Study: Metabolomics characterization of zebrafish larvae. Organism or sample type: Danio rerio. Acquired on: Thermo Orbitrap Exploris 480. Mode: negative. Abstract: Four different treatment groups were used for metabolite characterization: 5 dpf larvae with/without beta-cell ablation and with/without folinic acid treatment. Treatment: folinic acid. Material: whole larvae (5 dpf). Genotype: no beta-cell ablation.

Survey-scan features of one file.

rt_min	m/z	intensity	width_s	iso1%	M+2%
3.74	277.007	7.8e4	39	-	-
3.74	182.862	7.8e4	24	-	-
3.76	544.318	3.5e5	10	30	-
3.76	612.380	1.1e5	14	-	-
3.76	270.009	6.4e4	9	-	-
3.78	243.028	1.2e5	46	-	-
3.79	554.345	2.0e5	10	38	-
3.79	546.316	1.4e5	12	25	-
3.79	572.349	7.0e4	10	-	-
3.80	92.928	5.0e5	5	-	-
3.80	132.868	1.6e5	36	-	-
3.80	116.024	1.4e5	14	-	-
3.84	173.004	2.8e5	52	-	-
3.84	241.030	2.3e5	40	-	-
3.84	538.335	2.0e5	12	25	80
3.84	528.286	1.8e5	14	-	-
3.84	586.367	1.6e5	7	27	28
3.84	824.578	1.2e5	35	-	-
3.84	257.064	1.2e5	30	-	-
3.84	111.020	9.3e4	19	-	-
3.84	507.329	9.1e4	8	-	-
3.84	588.260	7.0e4	12	-	-
3.84	492.346	6.0e4	10	-	-
3.85	80.975	3.8e5	13	-	-
3.85	516.286	1.0e5	9	-	-
3.87	498.263	7.8e4	10	-	-
3.88	506.325	3.9e5	8	-	-
3.89	82.972	2.1e5	15	-	-
3.89	221.081	1.1e5	32	-	-
3.90	478.294	5.5e5	10	25	-
3.93	136.863	6.4e4	31	-	-
3.94	808.492	5.1e5	22	50	17
3.94	516.323	2.1e5	7	43	33
3.94	158.939	2.1e5	23	-	-
3.94	494.325	1.9e5	7	25	-
3.94	502.271	9.6e4	12	-	-
3.94	476.278	8.7e4	10	-	-
3.94	409.986	7.7e4	8	-	-
3.94	640.411	6.6e4	8	-	-
3.94	248.980	5.8e4	8	-	-
